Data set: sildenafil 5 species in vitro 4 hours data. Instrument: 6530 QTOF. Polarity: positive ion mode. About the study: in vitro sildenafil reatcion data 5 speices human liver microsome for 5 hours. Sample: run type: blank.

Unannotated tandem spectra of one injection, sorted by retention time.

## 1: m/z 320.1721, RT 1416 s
100.0481 46, 101.0610 100, 101.1214 8, 103.0578 23, 105.0166 37, 105.0668 15, 105.0886 10, 131.8935 7, 137.0981 28, 140.9579 30, 153.0843 7, 157.1049 6, 157.1318 6, 167.0916 12, 171.0673 22, 202.9218 13, 228.8777 26, 252.1843 6

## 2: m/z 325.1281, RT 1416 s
116.9871 32, 117.1430 8, 119.0845 100, 122.9485 27, 126.8825 17, 127.8771 15, 135.0475 15, 142.0801 13, 145.0959 37, 151.9126 18, 164.8739 15, 168.1395 10, 172.8632 11, 176.9577 14, 198.9129 14, 202.9137 33, 204.9305 26, 240.8178 17

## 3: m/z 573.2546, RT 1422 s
123.0419 3, 129.0963 4, 133.0605 5, 199.9878 4, 250.1090 6, 271.1106 5, 325.1191 19, 343.1356 49, 343.7766 3, 344.1432 11, 404.8574 5, 413.1775 5, 422.2054 3, 431.2081 4, 485.1916 5, 501.2286 18, 502.2410 5, 573.2545 100

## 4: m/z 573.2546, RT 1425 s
145.0207 4, 225.0979 5, 267.1461 3, 271.1090 4, 291.0989 2, 295.1245 2, 325.1250 5, 343.1354 32, 344.1546 2, 457.2052 2, 501.2334 17, 502.2484 4, 528.9210 1, 569.0743 1, 573.2557 100

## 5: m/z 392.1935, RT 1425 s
100.0470 91, 107.0530 100, 116.0699 93, 119.8953 7, 172.9395 12, 179.0406 6, 180.8920 25, 202.9338 23, 230.9020 47, 230.9900 14, 240.1148 6, 248.8921 54, 248.9674 7, 302.1784 8, 304.9321 6, 312.0445 14, 327.3741 7, 340.8655 42

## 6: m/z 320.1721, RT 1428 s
100.0462 100, 101.0501 53, 147.0850 18, 148.1090 7, 155.0246 19, 161.8234 5, 161.9803 4, 167.8947 14, 167.9318 5, 182.9043 22, 187.0132 6, 198.8372 26, 198.8959 8, 202.9131 34, 202.9585 4, 213.8635 12, 242.0545 9, 273.7842 4

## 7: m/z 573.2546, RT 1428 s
101.0566 3, 243.0900 3, 252.9510 2, 253.1081 4, 268.1745 2, 271.1131 10, 325.1253 2, 343.1386 22, 344.1393 7, 348.1092 2, 413.3146 2, 457.2069 2, 485.2129 3, 501.2338 21, 502.8632 2, 528.1862 2, 529.2313 2, 573.2532 100

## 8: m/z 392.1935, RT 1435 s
100.0469 100, 101.0554 10, 106.0446 8, 185.8720 5, 207.0152 39, 214.8615 29, 215.0470 5, 249.1525 12, 254.8442 15, 352.2539 5, 363.0999 19

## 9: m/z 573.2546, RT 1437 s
253.1016 2, 271.1169 2, 272.1185 1, 314.1396 2, 325.1316 3, 343.1383 22, 344.1361 7, 345.1664 1, 389.8942 1, 429.2042 1, 457.2157 2, 501.2308 11, 502.2335 3, 503.2201 3, 504.4402 1, 539.1900 1, 573.2530 100

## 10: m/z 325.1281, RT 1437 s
105.0324 46, 107.0896 24, 120.0810 61, 122.0645 6, 132.0414 70, 143.1765 6, 147.0825 44, 147.9928 57, 149.0599 100, 149.1074 16, 149.9187 12, 174.0584 16, 174.0801 12, 202.9082 21, 202.9571 9, 220.8687 56, 228.0482 6, 260.8713 8

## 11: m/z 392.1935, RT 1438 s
100.0511 9, 100.1097 19, 105.0688 28, 133.0333 6, 142.9227 47, 146.9705 15, 147.1162 100, 147.1935 4, 184.1577 4, 187.0837 11, 198.0213 6, 198.9353 19, 225.8311 11, 247.0717 4

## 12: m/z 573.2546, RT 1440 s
185.0938 1, 253.0940 2, 271.1127 5, 325.1143 2, 343.1391 28, 344.1442 5, 414.1663 3, 429.2115 2, 479.2147 2, 486.1992 1, 501.2339 11, 573.2543 100

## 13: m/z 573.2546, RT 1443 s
235.1372 1, 253.1217 1, 271.1125 4, 289.1157 2, 326.1229 1, 343.1396 30, 344.1371 7, 485.2029 2, 501.2305 19, 502.2414 2, 503.2282 3, 573.2533 100

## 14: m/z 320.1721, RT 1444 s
100.0465 100, 113.0611 11, 121.0236 8, 125.0675 31, 133.8729 25, 168.0039 11, 169.8729 10, 194.0006 20, 202.9104 25, 224.8025 5, 239.0958 11

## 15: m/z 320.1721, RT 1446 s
100.0505 100, 112.0306 8, 113.0616 16, 116.9646 10, 123.0159 33, 125.0625 51, 126.0558 6, 128.9460 6, 133.9823 41, 134.0322 6, 142.0820 25, 165.0138 28, 178.9169 21, 179.9740 33, 182.9075 23, 188.8772 6, 266.9403 6, 292.1779 6

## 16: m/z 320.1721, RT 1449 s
100.0465 81, 101.0239 5, 101.0645 13, 103.9799 8, 108.0840 25, 111.0469 7, 122.9476 100, 124.1124 57, 158.0435 5, 168.0722 7, 172.0716 15, 174.8956 10, 198.0450 22, 202.9091 14, 215.1301 7, 222.1734 6, 267.0816 6, 299.2130 5

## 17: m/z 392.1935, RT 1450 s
100.0479 100, 126.0422 10, 136.0637 38, 147.1215 12, 214.8675 38, 222.8876 11, 258.8466 5, 258.8785 6, 279.1135 12, 286.8539 21, 392.1977 13

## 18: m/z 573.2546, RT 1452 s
140.9801 2, 253.1190 1, 271.1153 5, 271.1677 1, 272.1184 1, 290.1243 1, 343.1367 29, 344.1396 6, 485.2109 2, 501.2292 13, 502.2384 3, 573.2542 100

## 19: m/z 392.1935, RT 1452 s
100.0498 100, 105.0782 12, 140.0648 9, 166.9315 5, 174.9400 9, 183.0451 60, 183.0899 10, 188.2127 15, 190.9488 14, 191.8666 4, 219.1165 11, 221.0656 5, 239.0758 24, 287.8456 18, 288.1973 8, 292.1291 9, 292.2236 4, 320.7877 8

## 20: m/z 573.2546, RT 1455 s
184.1138 1, 193.1202 1, 253.1025 4, 271.1133 6, 272.1209 4, 273.0850 1, 320.1188 1, 325.1288 3, 343.1378 20, 344.1383 8, 344.2325 1, 361.0868 1, 430.1722 1, 485.2031 2, 501.2289 18, 502.2497 4, 503.2409 3, 573.2545 100

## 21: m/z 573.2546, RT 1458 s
139.0786 1, 177.0964 1, 271.1185 3, 343.1381 28, 344.1412 4, 345.1393 2, 414.1871 2, 476.2235 1, 501.2289 12, 502.2343 3, 573.2557 100

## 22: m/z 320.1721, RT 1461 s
100.0484 100, 101.0496 60, 111.0490 52, 124.9546 24, 125.0618 19, 126.0644 12, 131.0866 13, 170.8663 10, 172.8543 52, 182.1139 8, 184.8979 10, 186.9069 30, 190.9577 59, 208.8053 11, 210.1366 22, 241.1443 16, 269.0359 35, 272.2012 15

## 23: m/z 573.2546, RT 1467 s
253.1064 3, 271.1192 5, 326.1278 2, 343.1399 48, 344.1394 4, 414.1770 2, 485.2052 3, 501.2345 15, 502.2324 7, 573.2541 100

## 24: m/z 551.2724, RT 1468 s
100.0471 100, 100.1118 7, 102.0798 5, 140.0632 6, 143.0749 10, 165.1246 11, 169.9483 15, 173.0466 64, 181.0804 18, 195.0978 6, 224.0656 37, 239.0635 24, 307.9250 7, 377.1838 5, 388.8261 9, 458.8837 10, 515.3267 13, 515.4153 8

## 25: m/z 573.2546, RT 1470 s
181.0779 2, 253.1091 6, 271.0266 2, 271.1214 5, 325.1237 2, 343.1395 36, 344.1391 8, 429.2096 1, 485.2174 3, 501.2323 25, 502.2369 5, 503.2313 4, 573.2557 100

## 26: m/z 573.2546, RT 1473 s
108.9946 1, 253.1007 2, 271.1169 4, 325.1293 1, 343.1373 32, 344.1424 4, 345.7688 2, 429.2070 1, 501.2316 11, 502.2437 4, 573.2531 100

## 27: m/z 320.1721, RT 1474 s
100.0486 100, 100.8878 15, 101.1189 5, 102.0923 50, 106.0682 8, 119.0863 95, 125.0536 56, 128.9429 27, 147.9558 7, 188.9099 21, 200.8944 25, 202.9070 15, 202.9746 8, 210.8950 5, 214.8642 56, 215.0492 7, 256.0280 7, 282.3372 6

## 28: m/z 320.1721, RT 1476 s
100.0450 100, 100.8716 13, 109.9109 6, 114.9719 16, 132.9548 26, 145.0258 22, 192.8598 28, 202.9249 70, 221.2708 8, 225.0550 13, 241.8761 6, 245.9617 5, 256.8330 7, 266.0602 32, 286.9015 14, 303.2678 12, 308.9554 6, 318.2924 6

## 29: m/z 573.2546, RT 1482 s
253.1074 1, 271.1164 1, 272.1116 2, 325.1242 4, 343.1373 31, 344.1479 4, 345.2713 1, 429.1914 2, 482.2601 1, 485.1939 2, 501.2373 18, 502.2340 5, 503.2232 4, 573.2541 100

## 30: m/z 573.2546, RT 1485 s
101.0514 2, 138.0609 3, 234.8539 1, 253.1010 2, 271.1210 2, 286.9233 2, 325.1223 2, 341.1267 2, 343.1382 28, 344.1338 6, 485.1924 3, 501.2283 13, 502.2361 3, 573.2549 100

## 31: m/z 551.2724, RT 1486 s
100.0506 100, 104.1048 58, 128.8281 6, 136.0788 33, 149.0941 29, 159.1088 37, 222.0963 20, 245.0803 42, 261.0765 58, 309.0906 40, 309.1541 11, 315.0239 7, 379.7477 9, 450.2446 10, 464.2027 7, 520.9461 7, 526.3024 6, 543.4742 14

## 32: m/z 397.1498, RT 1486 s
117.0697 33, 131.1287 8, 136.0784 54, 155.0530 53, 158.0663 11, 170.0621 9, 170.9228 47, 182.0674 10, 196.0842 9, 199.1436 100, 212.8288 25, 232.8613 33, 249.8774 69, 250.8294 9, 258.8202 8, 262.8491 8, 324.1917 8, 372.8407 8

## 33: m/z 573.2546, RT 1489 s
100.0444 2, 103.0375 1, 152.0591 4, 165.0455 1, 247.1002 2, 271.1167 8, 272.1219 2, 325.1289 2, 343.1376 25, 344.1440 6, 429.1662 1, 501.2295 16, 502.2424 6, 503.2397 1, 573.2543 100

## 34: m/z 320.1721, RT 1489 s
100.0476 100, 107.0930 26, 109.0417 22, 123.1013 7, 127.0017 6, 139.9580 6, 143.0835 17, 143.1106 4, 176.9134 25, 180.1011 12, 197.7772 6, 198.9252 10, 199.1090 14, 202.8890 38, 203.2426 5, 240.8279 18, 305.9823 6

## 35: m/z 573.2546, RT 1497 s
271.1124 3, 325.1294 4, 343.1351 34, 344.1429 2, 457.2121 1, 485.1979 5, 501.0815 1, 501.2324 16, 502.2376 5, 573.2548 100

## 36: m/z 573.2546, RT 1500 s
131.0376 2, 205.0212 1, 254.1194 1, 271.1180 10, 325.1223 5, 343.1393 27, 344.1459 8, 345.1427 2, 413.1761 4, 414.1814 2, 459.1979 2, 485.2122 3, 486.1960 2, 501.2281 11, 502.2550 3, 503.2435 2, 573.2538 100

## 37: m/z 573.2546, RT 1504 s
253.1042 2, 271.1231 8, 300.1579 2, 326.1237 2, 343.1349 45, 344.1435 8, 344.1995 2, 501.2309 13, 502.2350 5, 573.2537 100

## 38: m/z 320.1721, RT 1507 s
100.0472 100, 100.0973 19, 100.1251 11, 100.9626 12, 130.8742 36, 138.0293 86, 140.9531 26, 144.9147 9, 157.9483 17, 166.9658 84, 168.9554 12, 180.9865 7, 182.9281 21, 182.9723 6, 184.9257 24, 188.9440 9, 202.9005 10, 220.9191 47

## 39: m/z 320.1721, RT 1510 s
100.0473 100, 100.1007 5, 109.0549 12, 122.1001 34, 125.0553 7, 125.0848 9, 140.9034 4, 153.0522 25, 171.0649 17, 181.9902 4, 188.9065 18, 202.9075 54, 202.9697 6, 220.2322 5, 250.9877 5, 261.9702 5, 302.9278 6

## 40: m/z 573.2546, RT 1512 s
267.1144 2, 271.1161 6, 272.1141 3, 325.1230 3, 338.1569 2, 343.1426 30, 344.1412 4, 413.1704 2, 429.2000 2, 458.1964 1, 485.2117 2, 501.2330 15, 501.3137 2, 502.2385 2, 573.2539 100

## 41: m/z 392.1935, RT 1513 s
100.0490 100, 101.0499 31, 107.0047 23, 107.0853 19, 111.0056 38, 145.1078 9, 155.0819 12, 168.9737 17, 171.0668 17, 187.1420 33, 198.0569 27, 216.8195 6, 265.1665 16, 277.1175 15, 277.1510 9, 308.8359 15, 308.8936 6, 328.0684 9

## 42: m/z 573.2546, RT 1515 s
123.0486 2, 159.0704 3, 225.8623 2, 226.8691 2, 253.1107 2, 255.1302 2, 271.1119 8, 343.1367 24, 344.1449 8, 413.1764 3, 417.0640 2, 430.2117 1, 457.2028 2, 501.2321 19, 502.2405 7, 503.2485 2, 529.2139 2, 573.2554 100

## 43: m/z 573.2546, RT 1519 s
251.0944 2, 253.1050 2, 271.1170 10, 283.0583 2, 343.1377 44, 344.1391 7, 345.1464 2, 413.1778 2, 430.2225 2, 457.1873 2, 501.2346 16, 502.2376 6, 573.2570 100

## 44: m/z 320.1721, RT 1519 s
100.0472 100, 101.0611 28, 101.0989 14, 104.9879 35, 105.0190 10, 108.0499 11, 129.8633 15, 139.0816 14, 152.9721 18, 174.9547 8, 184.9183 32, 202.9107 37, 208.1139 27, 208.1605 10, 244.8916 28, 247.2801 33, 259.2348 8, 264.1355 18

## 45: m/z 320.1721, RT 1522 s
100.0494 100, 111.0377 5, 116.9669 14, 119.0896 6, 122.0979 40, 140.9236 10, 145.0160 18, 160.0517 6, 171.0615 16, 174.9781 6, 177.0365 31, 181.0935 16, 202.9069 14, 215.8729 6, 220.9153 8, 232.0508 5, 237.9832 4, 260.1204 4

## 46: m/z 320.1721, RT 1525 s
100.0478 100, 101.9121 5, 109.0657 18, 122.9438 22, 125.0574 62, 125.1057 7, 126.0639 23, 147.1126 4, 157.0336 6, 157.9521 11, 174.8911 5, 191.1616 5, 202.9123 8, 204.0784 12, 207.8774 32, 207.9790 5, 220.9225 14, 269.8478 9

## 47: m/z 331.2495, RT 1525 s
105.0711 88, 106.0771 14, 107.0829 38, 109.1028 31, 117.0695 77, 119.0863 100, 120.0893 15, 121.1017 82, 123.0841 29, 131.0848 33, 132.0814 19, 133.1015 50, 144.0966 23, 154.9017 14, 178.9515 39, 182.9323 28, 193.8554 14, 305.6998 14

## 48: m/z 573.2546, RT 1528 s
196.0687 3, 241.1089 2, 271.1158 9, 343.1389 46, 344.1429 5, 501.2345 15, 502.2395 6, 573.2545 100

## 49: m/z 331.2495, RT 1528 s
103.0546 25, 105.0696 40, 107.0824 10, 109.0988 11, 118.0758 29, 119.0857 100, 122.1025 31, 129.0699 46, 130.9771 11, 133.9031 10, 135.0790 21, 136.0584 24, 140.9153 19, 161.0965 17, 164.8714 9, 171.1190 11, 198.1077 20, 214.8634 16

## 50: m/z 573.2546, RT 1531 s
126.0592 4, 136.0554 3, 257.1751 1, 271.1197 1, 278.0811 2, 325.1338 2, 343.1419 26, 343.2556 1, 344.1352 4, 413.1809 3, 471.0918 2, 485.2151 1, 501.2364 16, 502.2309 5, 503.2340 2, 517.2231 1, 547.2023 2, 573.2540 100

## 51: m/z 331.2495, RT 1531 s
105.0697 100, 107.0823 34, 109.0643 22, 119.0874 37, 121.8807 27, 125.0990 28, 129.0744 50, 131.0883 70, 133.1055 21, 134.1061 21, 135.1207 28, 141.0446 31, 142.0774 27, 146.0655 48, 159.1132 26, 170.9179 23, 180.8642 37, 292.8405 46

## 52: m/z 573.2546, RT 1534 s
103.0364 2, 113.0543 2, 140.0667 2, 154.0547 2, 197.0770 3, 253.0994 5, 255.1182 1, 271.1162 7, 343.1385 29, 344.1421 5, 345.1477 1, 457.2095 2, 457.7437 2, 485.1976 2, 501.2303 13, 502.2163 2, 503.2314 2, 573.2543 100

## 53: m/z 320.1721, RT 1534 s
100.0486 100, 105.0702 19, 111.8926 22, 118.9226 6, 121.0875 40, 124.9525 10, 125.0571 29, 125.0922 7, 150.0238 7, 162.9574 24, 172.8563 19, 189.1107 12, 198.9779 24, 202.9143 35, 261.8590 6, 285.8297 5

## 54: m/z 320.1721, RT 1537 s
100.0449 100, 100.0991 5, 112.9653 19, 113.0186 23, 122.9471 17, 125.0553 39, 130.9678 21, 133.8717 29, 135.0915 14, 152.1992 17, 174.8045 8, 178.1182 50, 181.8592 14, 181.9502 6, 186.9144 23, 198.1023 17, 202.9078 11, 215.0824 11

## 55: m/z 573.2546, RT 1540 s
161.0540 3, 244.0433 2, 271.1131 2, 343.1367 24, 343.7537 1, 344.1365 6, 346.0512 2, 358.4343 1, 410.9120 2, 425.9741 1, 485.1823 2, 486.2017 2, 501.2377 17, 502.2416 3, 503.2394 2, 565.2849 2, 573.2522 100

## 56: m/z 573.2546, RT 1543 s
129.0988 4, 227.0884 2, 253.1093 4, 271.1142 4, 272.1129 2, 289.0785 2, 325.1223 4, 343.1361 36, 344.1378 5, 485.2199 2, 501.2303 13, 502.2489 2, 503.2283 3, 573.2551 100

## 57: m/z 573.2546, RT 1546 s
207.0514 3, 243.1266 2, 271.1131 10, 290.1372 1, 315.0923 1, 325.1308 3, 343.1366 32, 344.1421 7, 501.2258 20, 501.9489 2, 502.2314 5, 503.2381 2, 573.2530 100

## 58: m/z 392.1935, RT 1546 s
100.0464 100, 103.9505 7, 105.0681 36, 136.0624 30, 136.0971 11, 141.0729 25, 152.0761 15, 152.1561 13, 159.0394 19, 187.0709 40, 190.8601 32, 206.8510 6, 214.8552 21, 215.0888 9, 292.8597 6, 314.8559 66, 341.2843 12, 357.8382 15

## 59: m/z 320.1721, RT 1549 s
100.0495 100, 125.0611 69, 130.9874 8, 141.9619 13, 182.9638 19, 191.0648 13, 202.9071 11, 220.9176 22

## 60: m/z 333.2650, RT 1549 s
101.0265 16, 107.0885 100, 109.0983 53, 110.1063 15, 111.0441 34, 119.0905 43, 121.1041 24, 123.0737 22, 131.0857 28, 133.0979 18, 145.0977 30, 149.0914 36, 157.0929 29, 178.1264 18, 187.1568 26, 202.9016 17, 214.8613 16, 276.1287 20
